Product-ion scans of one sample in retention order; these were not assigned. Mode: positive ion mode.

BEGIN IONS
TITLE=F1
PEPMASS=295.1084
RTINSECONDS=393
79.054 43
83.049 34
93.070 52
94.078 26
95.085 29
97.029 100
105.071 29
111.044 73
121.066 88
122.072 30
123.080 25
139.039 24
139.076 25
149.060 32
173.095 24
187.113 25
197.094 28
215.107 45
END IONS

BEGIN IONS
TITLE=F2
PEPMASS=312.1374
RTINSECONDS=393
67.054 14
69.038 13
79.054 66
93.070 22
94.077 45
95.083 15
97.028 23
105.068 14
107.047 15
109.065 17
111.044 25
111.079 12
121.068 13
122.073 100
139.075 30
167.070 14
225.085 13
295.124 12
END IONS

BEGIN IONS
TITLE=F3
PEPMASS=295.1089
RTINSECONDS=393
79.054 54
83.048 34
93.069 53
94.077 27
95.086 23
97.028 100
105.070 26
111.044 67
121.065 89
122.072 48
123.080 32
135.080 24
139.073 29
149.059 45
187.112 27
197.095 27
215.107 38
233.118 26
END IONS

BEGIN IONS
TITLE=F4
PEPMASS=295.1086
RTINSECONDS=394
79.054 72
83.049 31
91.053 27
93.070 43
94.078 46
95.083 28
97.029 100
105.068 35
107.049 31
111.044 70
121.063 98
122.071 55
123.080 38
135.081 27
139.074 28
149.059 39
187.109 51
215.106 28
END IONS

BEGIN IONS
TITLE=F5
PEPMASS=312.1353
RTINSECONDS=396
79.054 52
93.069 28
94.079 45
95.085 20
97.029 100
105.071 17
107.049 28
111.046 30
112.050 21
121.065 23
122.072 99
123.078 21
139.075 17
147.080 18
171.076 17
197.097 20
215.109 18
243.100 16
END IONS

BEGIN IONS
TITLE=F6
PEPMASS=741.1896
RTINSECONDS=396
271.062 10
272.057 4
447.090 100
448.095 21
449.096 4
559.237 1
END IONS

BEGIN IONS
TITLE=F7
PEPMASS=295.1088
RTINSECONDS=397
67.055 9
69.033 13
79.054 23
83.048 8
91.055 18
93.070 18
94.077 10
95.049 8
97.028 100
105.070 14
111.044 15
121.065 15
122.073 14
149.059 10
151.039 14
169.101 10
197.094 11
215.107 14
END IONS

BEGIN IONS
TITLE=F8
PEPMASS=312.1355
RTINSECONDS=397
69.034 11
79.053 16
91.055 12
93.069 19
94.078 9
95.049 9
97.028 100
105.069 14
111.043 11
112.051 11
121.065 17
122.073 23
167.072 8
183.067 11
197.094 15
215.105 20
243.102 12
261.114 9
END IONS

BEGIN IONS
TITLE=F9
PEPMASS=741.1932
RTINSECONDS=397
271.061 15
272.071 1
447.090 100
448.097 23
449.093 5
END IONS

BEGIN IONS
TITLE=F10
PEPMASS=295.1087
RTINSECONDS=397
67.053 7
69.033 13
77.038 8
79.054 13
91.053 15
93.070 17
95.049 11
97.028 100
98.032 7
105.070 13
111.044 9
119.085 9
121.065 9
149.060 7
151.039 13
169.102 11
197.096 9
215.107 9
END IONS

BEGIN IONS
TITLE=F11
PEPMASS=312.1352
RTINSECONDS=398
69.035 8
79.053 9
91.055 9
93.071 13
95.048 9
97.028 100
105.069 9
111.043 10
112.051 7
121.065 8
151.038 10
165.090 12
169.101 7
183.066 9
187.111 8
197.096 12
215.105 14
243.101 9
END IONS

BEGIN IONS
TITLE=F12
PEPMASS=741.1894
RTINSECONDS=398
267.177 1
271.059 13
272.070 1
447.093 100
448.095 22
449.099 3
END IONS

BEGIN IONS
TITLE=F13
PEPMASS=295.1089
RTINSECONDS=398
67.055 6
69.033 11
79.054 9
86.036 7
91.054 12
93.070 13
95.049 12
97.028 100
98.034 7
105.070 10
119.085 8
121.065 9
123.043 6
151.039 15
169.101 10
187.111 6
197.097 9
215.107 8
END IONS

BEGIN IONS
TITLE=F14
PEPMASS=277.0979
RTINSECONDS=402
91.055 45
93.068 43
97.029 100
105.070 56
109.065 33
117.069 35
119.049 43
119.087 32
133.064 42
134.071 31
143.087 33
147.079 35
157.099 31
169.100 52
171.080 55
185.097 54
197.095 33
213.090 43
END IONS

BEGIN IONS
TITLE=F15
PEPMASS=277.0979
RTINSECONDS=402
91.054 42
93.070 26
97.028 100
105.070 44
119.048 52
121.064 27
129.069 28
133.065 41
143.085 41
147.046 25
147.081 26
157.100 35
169.101 59
171.080 57
185.095 68
197.096 30
213.090 85
231.102 31
END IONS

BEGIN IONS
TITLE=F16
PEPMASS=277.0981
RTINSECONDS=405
91.055 35
97.028 91
105.069 26
109.064 24
119.049 55
121.064 28
133.065 43
137.060 25
142.078 28
143.086 31
147.044 31
157.101 43
167.085 27
169.101 27
171.080 59
185.096 100
213.091 92
231.101 51
END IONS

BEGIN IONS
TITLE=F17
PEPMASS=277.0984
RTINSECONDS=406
91.055 46
97.028 76
109.064 25
119.049 63
121.064 31
129.069 26
133.065 48
137.059 29
142.077 33
143.085 39
147.043 30
157.101 43
167.084 27
171.080 66
185.096 100
195.080 26
213.091 94
231.101 47
END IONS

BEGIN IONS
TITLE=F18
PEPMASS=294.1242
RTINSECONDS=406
67.053 8
69.033 10
77.038 7
79.053 10
91.054 15
93.070 13
95.048 13
97.028 100
105.069 11
117.069 6
119.085 7
121.064 9
123.043 7
147.079 6
151.039 12
169.101 8
197.096 8
215.105 6
END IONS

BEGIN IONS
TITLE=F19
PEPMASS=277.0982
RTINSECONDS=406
91.054 53
97.028 82
119.049 76
121.064 31
129.070 26
133.065 48
137.059 31
142.078 27
143.085 38
147.045 31
157.100 43
167.085 27
171.080 70
185.096 91
195.080 25
213.090 100
231.102 52
241.086 25
END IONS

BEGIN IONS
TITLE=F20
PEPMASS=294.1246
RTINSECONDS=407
67.054 8
69.033 10
77.038 8
79.054 9
91.054 17
93.070 17
95.048 12
97.028 100
105.069 12
111.044 7
117.069 7
119.084 7
121.065 10
147.080 7
151.039 11
169.100 10
197.096 10
215.107 8
END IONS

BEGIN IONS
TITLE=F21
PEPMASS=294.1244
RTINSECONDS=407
67.054 8
69.032 11
77.038 7
79.054 8
91.054 17
93.070 15
95.049 11
97.028 100
105.069 11
111.044 7
117.069 7
119.085 7
121.065 12
151.039 8
169.101 11
197.095 10
213.091 7
215.106 8
END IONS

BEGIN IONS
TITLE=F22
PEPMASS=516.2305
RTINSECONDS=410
121.064 48
122.071 7
396.179 100
397.185 34
398.179 9
482.188 6
483.170 5
516.232 27
END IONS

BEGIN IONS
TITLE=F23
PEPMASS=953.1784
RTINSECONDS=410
301.067 4
409.221 4
447.088 7
477.104 100
478.109 17
478.242 4
479.103 4
507.098 19
507.174 3
END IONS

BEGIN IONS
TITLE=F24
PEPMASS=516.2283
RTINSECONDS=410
121.065 43
122.066 4
396.179 100
397.182 27
398.184 7
398.249 4
END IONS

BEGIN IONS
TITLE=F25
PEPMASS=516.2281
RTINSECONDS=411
121.064 25
121.127 5
153.088 6
241.091 5
249.135 5
396.177 100
397.184 20
398.187 12
482.165 7
516.228 22
END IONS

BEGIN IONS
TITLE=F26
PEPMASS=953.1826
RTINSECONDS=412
301.058 8
447.170 5
448.097 3
476.160 4
477.100 100
478.103 40
479.101 10
507.104 7
508.112 3
END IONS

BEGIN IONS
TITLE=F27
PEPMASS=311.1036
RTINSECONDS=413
69.034 8
79.053 8
91.054 10
93.070 12
95.048 10
97.028 100
105.069 10
111.045 9
121.063 16
131.085 8
137.059 9
151.036 9
165.087 11
187.112 8
197.091 9
215.106 14
243.101 11
261.113 8
END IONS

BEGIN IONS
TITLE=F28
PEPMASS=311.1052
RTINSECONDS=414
69.034 8
83.047 7
91.055 7
93.069 16
95.050 12
97.028 100
105.068 10
109.064 8
121.064 10
137.059 7
147.080 8
165.089 8
183.064 7
187.110 8
197.097 11
215.108 9
243.100 9
261.110 7
END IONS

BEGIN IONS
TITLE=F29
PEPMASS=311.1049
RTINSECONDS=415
69.032 10
79.054 11
91.055 8
93.069 23
95.049 8
97.028 100
98.035 7
105.068 8
112.050 7
121.065 8
123.042 7
147.077 7
151.037 6
165.091 10
183.066 10
197.095 8
215.102 12
243.105 10
END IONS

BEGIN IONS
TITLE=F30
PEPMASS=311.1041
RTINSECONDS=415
67.054 11
69.036 9
91.054 11
93.069 16
95.049 14
97.028 100
98.035 9
105.070 16
109.064 9
111.044 12
121.064 19
123.045 9
163.073 10
165.088 10
197.097 15
215.108 13
243.100 13
261.108 10
END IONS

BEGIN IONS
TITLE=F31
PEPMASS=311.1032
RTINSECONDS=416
69.032 11
79.054 10
91.053 10
93.070 14
95.048 11
97.029 100
98.033 15
111.041 9
121.063 13
123.048 9
135.078 9
146.071 12
159.076 11
163.072 9
165.092 9
215.106 18
243.098 14
261.108 9
END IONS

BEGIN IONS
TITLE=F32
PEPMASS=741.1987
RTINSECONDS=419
97.030 7
167.036 46
177.055 97
178.059 11
245.080 8
291.084 76
292.094 14
309.093 21
310.100 7
313.069 23
367.087 7
397.083 9
415.099 44
416.104 10
416.153 10
433.113 100
434.113 22
741.197 7
END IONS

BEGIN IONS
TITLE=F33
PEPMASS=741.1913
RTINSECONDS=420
76.065 6
97.029 30
167.036 42
177.054 81
245.074 9
273.070 6
291.085 71
292.090 12
309.097 18
310.100 6
313.076 28
314.084 5
367.076 15
415.108 29
416.100 5
433.112 100
434.112 26
633.285 5
END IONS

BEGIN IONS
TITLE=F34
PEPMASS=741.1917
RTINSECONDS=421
97.029 20
167.034 35
177.055 70
178.068 10
245.085 9
273.073 8
291.087 52
292.087 14
309.091 21
313.067 23
337.061 8
397.087 10
415.103 37
416.108 10
433.112 100
434.110 21
434.175 8
741.195 9
END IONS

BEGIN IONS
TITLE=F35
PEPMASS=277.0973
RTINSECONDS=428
77.039 46
79.055 37
81.069 36
91.054 70
93.070 88
95.048 46
97.029 100
105.069 25
111.044 48
123.042 27
133.065 23
137.062 38
142.077 46
143.085 30
167.086 26
171.076 37
185.095 56
213.091 31
END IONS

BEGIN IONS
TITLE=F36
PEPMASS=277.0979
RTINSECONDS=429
67.053 26
77.039 33
81.070 37
91.054 35
93.071 53
95.049 22
97.029 100
105.068 25
109.066 22
111.044 41
119.051 25
137.058 24
142.075 21
143.087 28
157.100 43
165.057 25
171.084 38
185.096 39
END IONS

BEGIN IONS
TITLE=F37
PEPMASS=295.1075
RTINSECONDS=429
67.052 12
69.034 9
77.038 13
79.054 11
91.055 17
93.070 22
95.049 11
97.028 100
105.070 11
109.063 9
111.043 16
121.064 17
123.043 10
145.062 10
157.098 10
169.097 11
185.095 10
197.092 10
END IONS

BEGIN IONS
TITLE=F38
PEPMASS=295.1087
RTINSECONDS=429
69.033 11
77.039 10
79.054 11
83.050 9
91.053 13
93.071 25
95.049 11
97.028 100
105.069 17
109.065 10
111.044 12
119.085 11
121.064 16
135.080 11
137.060 12
149.060 12
169.101 13
197.096 13
END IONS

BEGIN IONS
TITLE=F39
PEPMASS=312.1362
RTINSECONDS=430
69.031 9
79.055 11
81.031 9
93.070 9
95.049 18
97.029 100
105.066 10
107.085 10
111.042 13
121.065 12
146.071 9
147.075 10
149.061 9
159.113 8
163.074 7
165.090 9
215.103 16
243.100 8
END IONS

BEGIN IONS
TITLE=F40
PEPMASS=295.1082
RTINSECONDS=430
67.053 9
69.032 11
79.056 9
81.068 14
91.054 14
93.069 25
95.049 19
97.028 100
105.070 17
109.064 12
111.044 14
119.082 9
121.064 20
133.064 13
137.060 12
149.058 9
185.096 14
213.090 11
END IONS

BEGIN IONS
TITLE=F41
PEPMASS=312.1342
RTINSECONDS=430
79.053 11
81.069 10
91.052 15
93.070 18
95.049 14
97.029 100
98.033 11
105.068 11
107.085 10
109.066 9
121.064 13
135.081 9
143.089 9
146.075 9
149.060 19
163.075 14
197.095 10
215.102 15
END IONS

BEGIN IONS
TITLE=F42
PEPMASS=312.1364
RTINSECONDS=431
79.054 11
83.048 10
91.054 11
93.070 18
95.049 23
97.028 100
105.071 16
107.087 10
109.063 16
111.044 14
111.081 10
121.068 16
133.064 12
135.080 10
137.059 22
149.057 17
197.095 14
215.107 11
END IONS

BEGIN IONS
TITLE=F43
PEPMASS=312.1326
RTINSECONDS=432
69.033 18
79.054 15
91.053 16
93.070 24
95.049 19
95.084 13
97.029 100
105.069 22
109.065 19
111.043 19
111.081 14
121.064 29
122.072 22
135.080 13
137.061 24
149.060 16
185.097 13
243.100 13
END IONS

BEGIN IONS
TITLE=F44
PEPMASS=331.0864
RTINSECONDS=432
69.033 13
91.055 14
97.028 100
105.069 19
121.066 16
133.063 18
157.100 23
161.086 11
163.074 12
167.082 10
169.099 19
185.094 28
195.082 12
197.105 14
213.087 33
241.086 15
277.070 11
295.065 12
END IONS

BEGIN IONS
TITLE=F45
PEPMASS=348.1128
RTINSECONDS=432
69.032 16
93.071 10
97.028 100
105.069 17
149.059 13
161.058 29
185.095 26
195.078 14
197.088 15
213.094 51
231.054 18
231.109 23
241.082 32
259.093 31
277.057 20
295.070 21
297.074 12
313.086 20
END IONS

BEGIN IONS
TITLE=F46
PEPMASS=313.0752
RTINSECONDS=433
69.033 16
79.054 19
91.054 15
93.070 31
95.048 19
97.028 100
105.069 24
109.066 18
111.043 26
121.065 21
122.072 21
123.079 14
133.065 17
135.081 16
137.057 26
149.060 22
185.094 20
197.096 15
END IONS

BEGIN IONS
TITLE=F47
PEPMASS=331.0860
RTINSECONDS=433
69.032 14
97.028 100
105.069 22
121.065 28
131.083 18
133.064 13
135.083 13
149.057 14
157.097 16
161.058 12
161.097 10
167.083 17
169.099 19
185.097 33
197.093 13
213.088 47
231.099 14
241.087 27
END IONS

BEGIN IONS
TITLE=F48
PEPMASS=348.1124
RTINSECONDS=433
97.028 100
111.040 11
117.068 12
121.066 15
149.061 16
161.058 24
169.100 19
185.098 18
213.088 51
214.091 14
231.099 28
232.101 12
241.087 44
259.098 23
277.061 20
295.070 26
297.077 16
313.078 13
END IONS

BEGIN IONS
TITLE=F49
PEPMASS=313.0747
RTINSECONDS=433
69.032 12
79.054 20
83.048 18
91.053 28
93.070 17
94.076 12
95.049 17
97.028 100
105.068 18
109.064 22
111.044 14
121.064 33
122.072 12
133.064 15
134.070 14
137.059 19
149.058 30
243.100 12
END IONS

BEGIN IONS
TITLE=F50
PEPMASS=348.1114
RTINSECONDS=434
69.035 17
97.029 100
149.059 19
161.062 27
161.093 21
167.084 13
169.099 17
185.095 38
195.081 16
213.090 50
231.102 29
241.083 47
242.090 14
249.071 16
259.094 38
277.063 26
295.072 24
313.085 16
END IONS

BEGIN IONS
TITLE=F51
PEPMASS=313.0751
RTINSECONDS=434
69.033 14
79.054 18
83.049 13
91.055 13
93.070 17
97.029 100
105.070 19
109.066 20
111.042 28
121.065 23
133.063 16
135.080 15
137.058 23
149.058 21
157.102 12
169.098 12
185.100 12
213.090 17
END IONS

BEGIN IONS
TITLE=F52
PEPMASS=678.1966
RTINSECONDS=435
295.068 8
295.130 3
297.075 4
313.082 54
313.182 3
314.082 15
315.084 22
331.093 100
331.204 4
332.099 14
333.091 26
345.162 3
348.119 45
349.130 5
349.173 6
350.113 8
566.240 3
END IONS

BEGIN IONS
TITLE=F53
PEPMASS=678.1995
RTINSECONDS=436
241.079 3
259.101 6
295.076 6
297.086 2
313.083 66
314.091 10
314.141 6
315.085 15
331.092 100
332.096 17
333.093 22
334.085 4
348.120 68
348.240 3
349.125 13
350.130 11
507.435 2
631.413 3
END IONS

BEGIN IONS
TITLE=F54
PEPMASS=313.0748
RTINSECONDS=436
69.034 13
83.049 13
93.070 22
95.050 12
97.029 100
105.069 19
109.065 13
121.063 19
133.064 17
137.059 14
149.058 18
157.102 18
163.071 12
169.100 15
185.096 18
195.081 12
213.086 16
241.083 13
END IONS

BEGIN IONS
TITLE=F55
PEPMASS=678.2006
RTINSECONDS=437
205.120 2
278.931 2
295.071 7
313.084 60
314.088 11
315.084 14
331.094 100
332.095 17
333.089 20
347.108 2
348.119 57
349.122 9
349.182 4
350.117 15
351.065 2
359.085 2
369.044 2
516.178 2
END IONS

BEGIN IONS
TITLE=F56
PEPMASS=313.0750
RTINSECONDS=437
91.055 11
93.070 23
95.049 16
97.028 100
105.069 18
109.067 12
111.045 15
117.069 13
121.065 31
133.064 15
137.058 17
149.059 15
157.099 17
159.078 11
169.102 14
185.094 23
197.096 14
213.092 22
END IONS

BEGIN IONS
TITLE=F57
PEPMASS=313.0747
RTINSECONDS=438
91.054 12
93.069 15
95.047 11
97.028 100
105.069 19
111.046 12
121.063 20
122.074 13
133.065 14
135.080 12
137.059 11
143.085 12
149.060 18
167.083 16
169.099 11
185.097 20
213.090 26
241.088 11
END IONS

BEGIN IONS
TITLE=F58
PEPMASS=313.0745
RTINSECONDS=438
69.032 10
83.047 9
91.052 9
93.071 10
95.050 12
97.029 100
105.068 19
111.043 13
121.064 17
133.066 11
137.059 14
149.063 10
157.102 10
169.100 10
185.098 16
195.077 11
213.093 15
241.090 10
END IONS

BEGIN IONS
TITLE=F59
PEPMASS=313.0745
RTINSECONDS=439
69.033 14
79.053 14
91.054 13
93.069 17
95.048 11
97.028 100
105.070 17
109.064 15
111.043 14
121.063 22
133.063 14
137.062 13
142.077 13
149.060 13
157.099 14
167.082 13
185.095 28
213.092 21
END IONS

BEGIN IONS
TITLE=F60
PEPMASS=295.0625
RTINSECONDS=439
67.053 47
77.037 32
79.053 52
81.069 32
83.049 39
91.054 54
93.069 73
95.050 46
97.028 100
109.066 51
111.042 58
121.064 46
122.070 34
133.065 67
137.059 51
149.060 38
159.080 31
197.094 39
END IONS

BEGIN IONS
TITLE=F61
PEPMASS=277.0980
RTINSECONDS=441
67.053 25
77.039 19
91.053 33
93.071 29
95.048 24
97.029 100
105.069 31
109.065 25
111.043 33
128.063 18
129.071 23
133.064 22
137.061 19
142.076 33
157.099 30
171.082 24
185.096 38
213.088 30
END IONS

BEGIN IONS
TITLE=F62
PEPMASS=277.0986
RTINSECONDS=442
67.054 28
77.038 30
79.053 31
81.070 33
91.053 62
93.069 80
95.049 40
97.030 100
105.069 29
111.043 39
123.044 48
129.070 27
137.060 26
142.078 34
143.085 33
157.099 48
165.052 28
185.094 61
END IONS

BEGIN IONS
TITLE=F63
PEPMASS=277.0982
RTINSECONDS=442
67.055 39
77.039 29
81.069 41
91.054 52
93.071 50
95.048 62
97.028 100
105.069 37
109.065 36
111.044 48
123.044 38
142.077 47
143.082 37
157.100 42
165.056 29
171.078 27
185.095 60
213.091 23
END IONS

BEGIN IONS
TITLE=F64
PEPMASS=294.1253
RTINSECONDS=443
67.055 24
77.037 33
79.057 22
91.054 26
93.070 55
95.050 37
97.028 100
109.063 23
111.042 31
121.064 45
133.064 46
134.072 26
137.059 37
149.060 22
157.101 22
165.053 23
185.096 22
213.090 27
END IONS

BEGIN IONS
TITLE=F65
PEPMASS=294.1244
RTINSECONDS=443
67.053 33
79.053 24
81.070 28
83.048 23
91.054 29
93.071 43
95.048 36
97.028 100
109.063 28
111.044 41
121.064 53
133.066 28
137.060 31
157.098 30
169.098 24
171.079 27
185.097 33
213.091 26
END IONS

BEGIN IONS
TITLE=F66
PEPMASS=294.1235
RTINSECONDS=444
67.054 31
77.039 23
79.054 27
81.033 20
83.051 20
91.054 33
93.068 49
95.049 41
97.028 100
111.043 48
123.043 22
133.066 19
137.057 20
143.085 28
157.098 30
185.097 43
213.093 27
231.102 20
END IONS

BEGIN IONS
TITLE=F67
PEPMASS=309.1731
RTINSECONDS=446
69.031 7
79.056 6
81.042 6
81.070 8
83.048 19
93.070 12
95.052 6
101.072 19
105.071 13
109.066 10
122.067 6
123.082 8
137.022 6
139.075 8
185.094 9
197.084 7
249.149 100
250.153 13
END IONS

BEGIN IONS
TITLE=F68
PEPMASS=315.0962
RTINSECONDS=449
93.069 11
95.047 12
97.029 100
105.078 8
111.042 11
113.059 22
117.069 11
121.066 44
129.013 15
146.071 8
159.116 10
167.129 8
185.034 19
197.092 11
198.122 16
203.052 14
215.104 23
297.091 9
END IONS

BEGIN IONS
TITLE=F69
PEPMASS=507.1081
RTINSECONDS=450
207.064 17
226.106 3
331.082 100
331.217 3
332.084 17
333.082 5
345.091 8
351.160 4
END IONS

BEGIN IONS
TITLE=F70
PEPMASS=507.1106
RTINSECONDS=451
159.122 3
207.066 13
208.067 5
331.015 4
331.085 100
332.082 17
333.091 5
345.097 4
345.225 3
END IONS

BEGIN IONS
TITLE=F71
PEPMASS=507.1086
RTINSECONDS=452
163.032 5
177.049 6
195.153 4
207.063 11
315.128 4
331.080 100
332.086 18
447.280 5
507.104 7
END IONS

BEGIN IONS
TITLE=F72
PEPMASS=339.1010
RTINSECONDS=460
69.034 4
97.027 7
108.073 4
109.026 4
121.064 4
145.030 23
149.058 4
161.079 4
177.053 100
178.061 13
181.071 4
195.061 6
255.222 4
259.207 4
END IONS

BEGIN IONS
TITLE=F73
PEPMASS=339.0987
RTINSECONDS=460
97.030 5
117.037 4
134.053 3
145.028 32
146.019 3
149.061 4
150.083 3
177.054 100
178.054 20
195.063 4
207.059 3
281.139 3
END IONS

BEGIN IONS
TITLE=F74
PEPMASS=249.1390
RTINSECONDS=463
67.053 9
79.052 8
81.068 14
83.049 100
91.054 6
93.068 6
105.069 10
107.085 7
109.067 5
111.044 7
117.066 5
119.089 8
123.079 5
128.958 5
133.064 5
146.108 6
147.080 6
179.077 6
END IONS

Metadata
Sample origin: Eremophila rostrata
MS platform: micrOTOF-Q II
Preparation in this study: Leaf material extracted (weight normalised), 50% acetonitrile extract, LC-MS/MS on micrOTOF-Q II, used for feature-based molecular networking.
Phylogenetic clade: ag
Setting: eremean
Material: leaf extract
Project: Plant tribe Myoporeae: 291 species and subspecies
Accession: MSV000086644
